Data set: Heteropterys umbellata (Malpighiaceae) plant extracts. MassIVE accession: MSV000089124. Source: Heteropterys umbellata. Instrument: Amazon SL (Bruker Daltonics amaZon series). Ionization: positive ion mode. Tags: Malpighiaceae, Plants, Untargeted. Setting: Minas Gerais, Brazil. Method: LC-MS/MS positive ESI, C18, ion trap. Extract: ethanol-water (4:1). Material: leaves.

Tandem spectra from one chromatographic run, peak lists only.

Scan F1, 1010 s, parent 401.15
# high (over 33%)
236.99, 271.06, 327.17, 383.15
# mid (8 to 33%)
123.21, 137.09, 179.11, 197.06, 238.09, 253.11, 255.20, 298.12, 315.16, 325.14, 333.44, 355.06, 365.35, 382.02

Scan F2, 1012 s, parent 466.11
# high (over 33%)
300.06, 419.09
# mid (8 to 33%)
227.95, 329.18, 401.05, 419.48
# low (up to 8%)
198.94, 213.07, 228.56, 249.07, 267.07, 281.94, 334.20, 346.77, 347.08, 372.20, 447.94, 463.08

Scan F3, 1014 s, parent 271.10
# high (over 33%)
113.30, 214.07, 252.82
# mid (8 to 33%)
113.74, 179.19
# low (up to 8%)
190.79, 214.53, 253.27

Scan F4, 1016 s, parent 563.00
# high (over 33%)
209.07, 223.16, 250.98, 255.08, 267.11, 271.06, 283.10, 329.26, 341.12, 357.10, 371.08, 403.14, 415.24, 431.20, 489.20, 531.31, 545.22
# mid (8 to 33%)
180.19

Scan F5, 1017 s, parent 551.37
# high (over 33%)
181.14, 197.06, 255.03, 271.18, 345.11, 403.20, 477.29
# mid (8 to 33%)
211.05, 269.07, 329.22, 365.13, 419.25, 443.20, 493.19, 505.23, 515.11, 516.00, 533.34

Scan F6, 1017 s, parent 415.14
# high (over 33%)
209.06, 255.11
# mid (8 to 33%)
157.20, 179.05, 197.07, 209.45, 209.96, 213.19, 223.11, 256.19, 266.97, 283.15, 295.18, 299.05, 327.19, 341.15, 378.14, 397.26

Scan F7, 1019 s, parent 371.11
# high (over 33%)
209.32, 282.95, 324.07
# mid (8 to 33%)
119.32, 211.07
# low (up to 8%)
209.76, 283.40, 283.93, 324.50

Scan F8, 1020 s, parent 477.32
# high (over 33%)
253.95, 344.19, 345.20, 387.07, 403.30, 443.20
# mid (8 to 33%)
210.83, 271.08, 303.94, 385.21, 387.49, 403.72
# low (up to 8%)
254.37, 343.04, 344.62, 345.62, 443.64

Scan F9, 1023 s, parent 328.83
# high (over 33%)
174.96, 250.98, 253.00, 255.16, 311.17, 329.08
# mid (8 to 33%)
176.04, 176.93, 183.03, 197.09, 237.08, 251.37, 251.96, 253.34, 257.56, 283.08, 327.23, 328.45

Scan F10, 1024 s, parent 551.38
# high (over 33%)
197.11, 211.07, 251.02, 255.13, 269.14, 271.06, 285.11, 287.12, 329.13, 343.20, 345.21, 403.24, 477.21, 493.16, 499.26, 522.07, 533.32, 534.18

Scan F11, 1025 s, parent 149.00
# high (over 33%)
149.08
# low (up to 8%)
107.35, 120.31, 121.29, 122.57, 130.07, 131.29, 132.06, 133.70

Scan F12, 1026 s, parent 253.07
# high (over 33%)
99.35, 174.98
# mid (8 to 33%)
98.57, 175.39, 176.19, 177.07
# low (up to 8%)
99.74

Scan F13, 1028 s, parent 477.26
# high (over 33%)
209.07, 211.07, 254.95, 271.18, 329.32, 345.07, 387.95, 403.11
# mid (8 to 33%)
209.49, 343.32, 403.45
# low (up to 8%)
211.50, 255.37, 271.57, 329.75, 345.46, 388.38, 403.80

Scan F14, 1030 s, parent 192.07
# high (over 33%)
192.13
# low (up to 8%)
58.97, 133.22, 163.22, 173.16, 175.16

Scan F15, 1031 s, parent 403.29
# high (over 33%)
197.01, 255.12, 329.26, 385.20, 403.19
# mid (8 to 33%)
179.11, 197.34, 211.03, 255.49, 271.05, 311.11, 312.96, 343.83, 367.21, 383.83, 385.52, 386.16, 403.51

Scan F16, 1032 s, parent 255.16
# high (over 33%)
123.31, 139.19, 180.95, 191.07
# mid (8 to 33%)
224.07
# low (up to 8%)
123.71, 139.60, 181.39, 191.51

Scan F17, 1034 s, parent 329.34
# high (over 33%)
174.96, 250.95, 252.95, 329.16
# mid (8 to 33%)
99.36, 176.99, 181.11, 182.93, 197.04, 251.36, 253.35, 253.93, 255.08, 311.23, 311.54, 329.46
# low (up to 8%)
137.18, 251.93

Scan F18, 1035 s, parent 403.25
# high (over 33%)
197.14, 255.10, 329.18, 385.18
# mid (8 to 33%)
137.56, 181.13, 183.05, 195.07, 211.03, 212.95, 237.15, 255.44, 269.03, 271.05, 271.92, 329.59, 344.97, 403.13

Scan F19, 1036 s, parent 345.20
# high (over 33%)
327.19, 345.12
# mid (8 to 33%)
123.26, 137.17, 197.05, 214.98, 255.05, 271.05, 299.15, 300.26, 303.04, 326.20, 327.57, 345.53
# low (up to 8%)
184.07, 245.07, 256.19, 330.07

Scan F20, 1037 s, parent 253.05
# high (over 33%)
99.29, 175.01, 175.98, 176.98
# mid (8 to 33%)
175.44, 177.42
# low (up to 8%)
99.68

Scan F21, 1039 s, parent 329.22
# high (over 33%)
123.25, 196.98, 235.19, 255.08, 271.20
# mid (8 to 33%)
125.32, 181.19, 183.07
# low (up to 8%)
123.68, 164.79, 197.31, 235.65, 255.52, 271.65

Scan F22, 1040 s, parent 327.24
# high (over 33%)
177.04, 255.07
# mid (8 to 33%)
133.19, 177.44, 247.32
# low (up to 8%)
255.52, 265.04

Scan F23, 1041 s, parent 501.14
# high (over 33%)
300.07, 347.06, 419.09, 466.08
# mid (8 to 33%)
228.00, 246.05, 329.06, 347.44, 348.04, 466.45, 467.11
# low (up to 8%)
181.04, 253.05, 300.46, 301.11, 401.06, 419.48, 420.12

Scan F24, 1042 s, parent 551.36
# high (over 33%)
181.10, 197.05, 211.07, 255.15, 269.05, 271.05, 285.07, 329.21, 343.14, 345.23, 403.22, 477.24
# mid (8 to 33%)
225.07, 251.25, 256.04, 368.20, 371.18, 459.21

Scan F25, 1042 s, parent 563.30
# high (over 33%)
211.02, 254.98, 267.02, 341.19, 369.19, 370.11, 371.17, 489.27
# mid (8 to 33%)
283.14, 283.94, 356.08, 357.17, 383.18, 415.04, 442.32, 456.07, 487.54, 545.33

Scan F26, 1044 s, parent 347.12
# high (over 33%)
300.11
# mid (8 to 33%)
127.26, 246.05, 300.50
# low (up to 8%)
109.35, 181.06, 199.18, 228.05, 246.46, 253.04

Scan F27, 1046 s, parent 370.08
# high (over 33%)
324.03
# mid (8 to 33%)
147.07, 149.07, 162.07, 163.07, 171.07, 193.07, 195.07, 197.32, 211.07, 295.07, 322.99, 325.01
# low (up to 8%)
147.55, 305.20, 324.48

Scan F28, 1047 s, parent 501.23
# high (over 33%)
419.07, 466.08
# mid (8 to 33%)
228.02, 329.09, 347.04, 466.49, 467.08
# low (up to 8%)
182.13, 282.10, 300.05, 329.49, 330.07, 348.03, 401.05, 419.47, 420.09, 448.05, 467.45

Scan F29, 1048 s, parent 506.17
# high (over 33%)
387.06, 459.07, 506.07
# mid (8 to 33%)
340.14, 345.09, 357.24, 459.95
# low (up to 8%)
197.08, 209.12, 318.12, 341.10, 387.48, 412.04, 431.15, 460.26, 488.16, 489.13, 506.45

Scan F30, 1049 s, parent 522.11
# high (over 33%)
199.07, 253.12, 262.95, 403.07, 465.32, 475.12, 503.29, 504.20
# mid (8 to 33%)
259.07, 297.06, 329.28, 359.18, 361.11, 395.20, 399.07, 415.07, 433.07, 511.58
